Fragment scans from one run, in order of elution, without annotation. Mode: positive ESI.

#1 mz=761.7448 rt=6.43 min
184.074 100
185.077 50
186.078 38
187.081 5
759.132 7

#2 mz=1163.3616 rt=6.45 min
184.073 14
758.566 100
759.570 89
760.572 25
782.564 10
783.571 12
784.581 14
808.580 44
809.582 43
810.587 11

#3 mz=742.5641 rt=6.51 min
184.073 17
599.502 3
600.504 5
601.512 65
742.560 100

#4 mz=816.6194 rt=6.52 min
184.074 14
758.566 100
816.617 16

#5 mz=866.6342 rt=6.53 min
184.073 11
808.582 100
866.635 16

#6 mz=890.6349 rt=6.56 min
184.073 11
264.268 7
530.526 4
548.536 28
566.543 5
784.574 7
808.573 5
832.581 100
872.643 32
890.647 60

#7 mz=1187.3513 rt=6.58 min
184.073 14
758.566 28
782.566 24
784.580 100
785.587 24
806.564 72
807.568 15
808.579 60
809.587 14
1187.351 30

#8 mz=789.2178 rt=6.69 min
184.073 55
185.076 8
186.077 8
729.476 10
730.480 37
731.603 100
758.563 8
772.581 10
784.587 13
785.588 9

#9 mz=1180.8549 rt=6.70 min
184.074 13
734.565 13
758.565 41
759.570 20
784.580 100
785.585 53
808.581 19
809.584 10
810.595 16
1180.847 26

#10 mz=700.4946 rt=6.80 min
279.268 5
337.273 100
364.261 44
460.281 7
559.507 26

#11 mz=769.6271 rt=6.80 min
184.073 100
185.076 27
628.535 7
760.581 82
761.584 73
762.589 4
767.115 7

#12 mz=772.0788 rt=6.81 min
184.074 100
599.500 5
723.494 5
760.583 40
761.585 31
772.068 8

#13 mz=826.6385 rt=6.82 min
184.073 14
768.586 100
826.634 22

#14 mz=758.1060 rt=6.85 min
184.073 100

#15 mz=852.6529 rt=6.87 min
184.073 13
794.601 100
852.651 14

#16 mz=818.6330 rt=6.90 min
184.073 18
760.581 100

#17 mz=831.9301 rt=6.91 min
184.073 44
773.587 14
810.594 92
811.600 100
812.604 19

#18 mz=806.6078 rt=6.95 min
184.074 100
760.582 29
761.586 23
784.583 12
785.587 12
786.598 87

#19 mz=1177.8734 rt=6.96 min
184.072 22
758.561 17
760.584 87
761.578 22
786.598 95
787.598 31
808.570 23
810.599 100
811.598 34
1177.873 34

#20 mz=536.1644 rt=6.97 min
147.066 12
221.082 7
281.051 98
299.060 11
326.967 19
341.020 10
415.035 23
503.110 41
519.142 30
536.167 100

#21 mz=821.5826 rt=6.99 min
184.073 100
185.076 13
649.513 8
773.508 8
786.597 9
787.598 8
810.594 63
811.603 11
812.598 8
813.608 8

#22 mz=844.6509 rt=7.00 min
184.074 12
786.597 100
844.648 16

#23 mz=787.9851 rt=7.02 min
125.001 8
184.073 100
185.076 35
785.075 14

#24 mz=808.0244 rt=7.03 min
184.073 46
185.077 5
625.515 6
749.505 7
786.597 75
787.601 100
788.603 41

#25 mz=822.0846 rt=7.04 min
184.073 100
786.594 30
787.601 28
788.610 24
789.598 15
808.574 23
809.571 19
810.594 55
811.601 46
822.078 17

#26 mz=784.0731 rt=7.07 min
184.073 100
185.076 5

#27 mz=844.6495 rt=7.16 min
184.074 11
786.595 100
844.648 14

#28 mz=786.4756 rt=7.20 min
125.001 9
184.074 100
184.964 6
524.371 8
784.075 23

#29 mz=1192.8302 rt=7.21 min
259.170 100
786.596 67
787.606 31
812.613 45
813.614 22
897.586 11
1007.583 44
1063.643 71
1119.711 53
1175.768 30

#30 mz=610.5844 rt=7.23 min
59.063 21
264.267 3
312.262 4
313.259 3
338.279 6
339.282 4
534.523 3
575.493 16
593.498 3
610.586 100

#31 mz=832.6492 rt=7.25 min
184.073 22
649.514 28
773.506 30
774.596 100
810.596 5
812.613 18
813.607 6

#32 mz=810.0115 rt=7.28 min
184.073 100
626.518 5
750.508 5
787.603 4
788.608 4

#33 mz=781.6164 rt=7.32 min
184.074 1
598.549 14
640.566 2
722.542 27
781.613 100

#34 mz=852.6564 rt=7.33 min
184.073 12
794.599 100
852.645 25

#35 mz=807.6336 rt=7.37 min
184.073 9
185.077 1
579.532 1
624.566 10
748.558 21
749.612 1
785.645 1
786.599 1
807.626 100

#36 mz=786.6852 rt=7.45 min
125.001 5
184.074 100
185.077 30
768.641 11
784.115 10

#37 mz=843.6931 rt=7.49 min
184.074 19
785.579 4
785.648 100
843.696 23

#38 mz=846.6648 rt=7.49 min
184.074 11
788.611 100
846.661 16

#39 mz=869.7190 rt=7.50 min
184.074 18
811.663 100
869.708 18

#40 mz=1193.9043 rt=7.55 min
184.074 10
786.655 6
788.613 87
789.615 43
810.594 100
811.596 44
811.657 6
812.595 7
834.655 6
1193.902 88

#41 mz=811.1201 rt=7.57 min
184.074 100
605.546 4
627.529 13
628.533 6
751.519 15
752.523 10
788.612 12
793.649 4

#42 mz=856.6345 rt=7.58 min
184.074 12
796.631 1
797.620 1
798.625 24
856.637 100

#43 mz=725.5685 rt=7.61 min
59.063 29
311.298 5
312.302 4
542.490 4
666.469 4
666.484 2
666.513 2
723.280 2
725.579 100

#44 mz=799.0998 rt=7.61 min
184.074 100
217.019 5
411.045 7
788.605 7
799.107 7

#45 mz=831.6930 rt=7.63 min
184.074 31
773.646 64
831.691 100

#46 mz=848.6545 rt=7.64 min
184.073 16
789.613 8
790.618 56
848.649 100

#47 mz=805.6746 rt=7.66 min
184.074 24
747.607 13
773.649 3
788.613 4
789.621 4
795.637 4
796.630 3
799.662 3
800.672 2
805.670 100

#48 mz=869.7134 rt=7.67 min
184.073 21
811.588 10
811.662 100
869.710 12

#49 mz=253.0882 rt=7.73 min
59.063 41
116.968 65
134.978 5
195.036 100
253.091 11

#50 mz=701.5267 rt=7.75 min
59.063 64
184.074 10
439.192 3
495.265 6
551.340 7
607.418 7
641.507 5
701.525 100

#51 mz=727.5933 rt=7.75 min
59.063 16
454.335 1
642.498 3
642.520 4
668.481 2
686.427 12
709.617 1
710.471 2
710.595 3
727.598 100

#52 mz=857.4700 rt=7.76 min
184.073 21
195.036 17
799.661 100

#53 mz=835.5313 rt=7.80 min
184.073 4
641.506 15
652.596 49
776.588 100

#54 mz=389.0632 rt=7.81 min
116.969 24
195.037 100
371.056 18
389.067 6

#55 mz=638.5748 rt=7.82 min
283.265 4
311.293 5
337.273 8
338.277 17
339.283 18
340.294 20
341.295 11
603.524 100
621.533 17

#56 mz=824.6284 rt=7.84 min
184.073 100
652.597 12
766.572 5
776.589 26
813.678 88

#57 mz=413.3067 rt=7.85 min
162.946 15
222.029 4
232.982 18
251.000 4
264.264 5
293.004 25
311.011 5
353.032 10
404.305 32
413.312 100

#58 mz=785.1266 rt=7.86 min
184.073 100
264.270 5
604.602 6
726.518 5
760.558 5
766.656 6
767.650 6
783.193 4

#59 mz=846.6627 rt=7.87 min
184.074 18
787.663 7
788.658 100

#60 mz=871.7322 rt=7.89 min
184.074 17
813.680 100
871.734 12

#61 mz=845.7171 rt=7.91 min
184.074 19
787.662 100
845.716 14

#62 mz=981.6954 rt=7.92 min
184.074 13
787.665 100
981.688 25

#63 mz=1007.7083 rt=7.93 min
184.074 12
813.680 100
1007.706 24

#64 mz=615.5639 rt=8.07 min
313.273 8
314.278 17
315.281 16
316.284 8
339.288 7
340.292 17
341.294 22
342.297 12
580.526 100
615.561 43

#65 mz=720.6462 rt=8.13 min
100.113 27
184.071 8
321.209 6
322.214 4
579.531 44
603.590 4
621.600 3
660.495 12
685.439 3
720.644 100

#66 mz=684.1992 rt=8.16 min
207.034 3
221.083 4
281.052 3
295.102 2
341.017 18
355.072 12
359.030 2
400.983 2
429.087 28
684.200 100

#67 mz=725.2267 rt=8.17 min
59.064 16
361.268 2
427.010 4
448.980 3
621.029 6
643.524 35
643.577 3
665.009 7
666.475 3
725.227 100

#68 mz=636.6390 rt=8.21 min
59.063 15
264.271 2
337.275 6
339.290 13
472.972 3
554.457 8
560.565 3
601.516 17
618.605 9
636.634 100

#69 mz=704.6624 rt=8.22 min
58.893 1
59.063 11
184.073 6
185.078 2
628.568 1
628.602 3
628.621 1
644.447 1
669.579 2
704.662 100

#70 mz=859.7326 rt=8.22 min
184.073 17
801.681 100
859.728 22

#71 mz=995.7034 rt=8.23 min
184.073 12
801.678 100
995.706 24

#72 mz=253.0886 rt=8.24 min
59.063 44
116.968 64
134.979 6
195.036 100
253.090 11

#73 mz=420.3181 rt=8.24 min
107.050 7
108.054 3
149.059 5
150.064 5
162.946 11
264.270 8
313.005 6
325.031 4
411.311 22
420.319 100

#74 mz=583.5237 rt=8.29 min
116.968 19
195.034 100
299.250 5
371.056 58
389.064 53
421.343 8
565.077 9
565.514 74
565.548 7

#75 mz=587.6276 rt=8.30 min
195.031 5
313.273 8
314.277 13
421.337 4
552.505 100

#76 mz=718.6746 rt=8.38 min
59.063 8
184.073 7
311.295 4
341.305 4
342.309 6
343.309 4
642.619 4
683.602 50
701.626 4
718.673 100

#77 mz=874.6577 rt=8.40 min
184.073 17
815.694 6
816.696 100
874.657 30

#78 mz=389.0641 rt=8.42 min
116.969 25
195.036 100
371.055 20
389.065 7

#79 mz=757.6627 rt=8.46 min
59.063 8
184.073 13
636.494 7
637.497 20
695.494 5
696.524 3
697.477 3
697.520 59
698.503 6
757.659 100

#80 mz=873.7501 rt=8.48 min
184.073 13
815.695 100
873.741 14

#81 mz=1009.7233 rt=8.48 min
184.073 14
815.696 100
1009.723 22

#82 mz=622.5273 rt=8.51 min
252.269 5
264.269 53
282.280 8
586.591 13
604.601 100

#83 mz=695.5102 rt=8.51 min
295.195 9
313.202 2
323.226 13
341.235 5
379.254 2
579.454 2
580.536 48
635.490 35
695.511 100

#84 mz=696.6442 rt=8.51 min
83.087 3
100.113 39
295.196 5
296.196 2
323.229 4
324.228 4
370.236 2
581.536 15
636.493 25
696.644 100

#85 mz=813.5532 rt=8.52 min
184.074 100
217.019 63
619.526 93
633.636 9
795.688 27

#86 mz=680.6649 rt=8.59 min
59.063 12
383.315 4
407.314 4
495.264 3
551.327 4
575.501 4
604.602 3
607.385 4
663.453 15
680.662 100

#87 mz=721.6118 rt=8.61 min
59.063 24
264.269 12
321.209 59
323.220 10
339.219 11
377.234 16
580.533 31
604.600 64
622.618 14
661.507 100

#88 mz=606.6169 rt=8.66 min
266.283 23
284.295 3
340.358 9
588.606 26
606.613 100

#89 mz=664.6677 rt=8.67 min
59.063 14
278.280 3
279.290 5
280.294 2
606.621 3
628.620 3
629.535 2
646.638 24
647.537 4
664.668 100

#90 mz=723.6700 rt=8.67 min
59.065 24
588.627 11
606.620 71
608.572 29
624.626 100
644.627 21
663.464 22
706.505 31
706.570 15
723.679 14

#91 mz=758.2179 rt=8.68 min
184.073 23
221.084 3
281.050 12
299.061 2
341.019 7
355.068 6
415.038 5
429.090 8
503.105 11
758.216 100

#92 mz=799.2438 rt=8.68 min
217.018 51
411.046 100
587.062 5
605.073 27
799.245 20

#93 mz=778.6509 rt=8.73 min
221.047 13
237.044 6
473.330 27
491.344 20
633.546 9
654.634 8
718.516 7
743.620 100
760.644 8
761.621 18

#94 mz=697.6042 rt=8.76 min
59.063 14
369.350 11
370.357 18
579.516 4
580.539 6
582.531 8
582.553 5
636.635 2
680.560 6
697.603 100

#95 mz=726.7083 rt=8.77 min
59.063 11
369.356 3
370.358 5
371.358 5
523.460 4
543.484 3
650.676 5
667.475 5
668.617 4
726.705 100

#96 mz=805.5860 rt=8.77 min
184.075 17
195.036 100
341.306 37
342.309 27
359.314 43
360.321 51
429.251 45
430.247 55
622.485 16
746.452 16

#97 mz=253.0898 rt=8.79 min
59.063 44
116.969 64
134.979 6
195.037 100
253.089 14

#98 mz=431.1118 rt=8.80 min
116.969 15
195.036 62
237.083 100
431.109 14

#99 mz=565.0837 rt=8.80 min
195.036 20
310.995 5
329.005 11
371.055 100
565.083 11

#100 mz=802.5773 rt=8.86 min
184.073 72
185.075 9
267.266 7
341.305 49
359.315 71
427.250 100
483.382 22
785.550 12
800.081 5

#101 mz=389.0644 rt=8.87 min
116.968 26
134.979 4
195.036 100
371.055 19
389.066 7

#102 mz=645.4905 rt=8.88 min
342.308 10
343.311 12
344.313 6
608.565 7
609.570 10
610.572 100

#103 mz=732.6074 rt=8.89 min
184.075 29
437.355 9
489.393 10
547.477 6
573.481 17
647.556 64
650.557 12
650.582 10
670.545 8
732.604 100

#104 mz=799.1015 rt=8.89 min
184.073 5
217.018 58
411.044 100
587.050 13
587.077 6
605.073 43
738.504 11
799.105 15

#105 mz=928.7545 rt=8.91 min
575.498 22
601.520 38
607.569 41
629.475 100
631.479 18
631.497 56
870.695 87
877.587 38
911.699 34
911.746 43

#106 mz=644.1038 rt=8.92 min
341.306 26
342.310 31
343.312 4
607.565 5
608.567 100
609.572 60

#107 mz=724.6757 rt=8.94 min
83.087 2
100.113 43
323.226 13
324.230 9
341.238 3
342.241 2
664.523 35
724.677 100

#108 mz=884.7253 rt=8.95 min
259.065 3
563.466 4
573.491 4
587.469 23
589.480 15
597.486 11
599.504 11
613.483 4
867.703 17
884.725 100

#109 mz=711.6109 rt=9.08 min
59.063 20
632.630 1
648.656 1
653.652 1
666.666 1
676.608 2
711.621 100

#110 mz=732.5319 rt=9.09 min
184.073 5
647.555 100
670.544 8
732.535 71

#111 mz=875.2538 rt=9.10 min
59.063 8
195.037 1
411.046 3
575.495 4
576.518 2
577.508 2
601.510 1
647.541 2
647.566 4
875.261 100

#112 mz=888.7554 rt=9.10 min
573.486 9
575.500 10
590.483 12
591.488 14
597.485 12
599.500 9
601.512 9
853.720 91
871.727 6
888.754 100

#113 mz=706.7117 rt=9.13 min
59.062 13
369.357 18
385.343 8
407.355 7
647.554 39
648.562 11
648.669 9
671.581 7
671.611 5
706.715 100

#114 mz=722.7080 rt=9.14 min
59.063 13
369.350 2
425.372 1
607.580 1
623.652 1
646.644 4
664.646 1
704.695 2
705.487 2
722.710 100

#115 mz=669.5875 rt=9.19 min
59.063 10
195.034 1
329.241 6
369.345 2
370.335 2
624.658 2
634.569 9
634.586 2
651.671 3
669.587 100

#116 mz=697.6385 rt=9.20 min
59.063 16
341.310 3
369.345 4
370.354 4
580.533 4
582.543 16
652.669 3
679.673 10
680.614 2
697.632 100

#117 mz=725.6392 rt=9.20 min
59.063 14
100.113 3
324.229 1
362.268 1
542.488 2
665.513 2
666.456 1
666.489 2
667.670 1
725.637 100

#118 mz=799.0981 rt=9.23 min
217.018 54
411.046 100
587.061 4
605.072 39
799.098 20

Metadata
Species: Homo sapiens
Study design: Fasted plasma from bipolar disorder patients and healthy controls was profiled by lipidomics after a 7-day diet journaling period. The aim is to find differences in lipid concentrations between bipolar and control subjects while correcting for diet, age, gender and medication.
Clinical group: bipolar disorder (type I)
Method: positive mode QTOF
Material: fasted plasma
Study: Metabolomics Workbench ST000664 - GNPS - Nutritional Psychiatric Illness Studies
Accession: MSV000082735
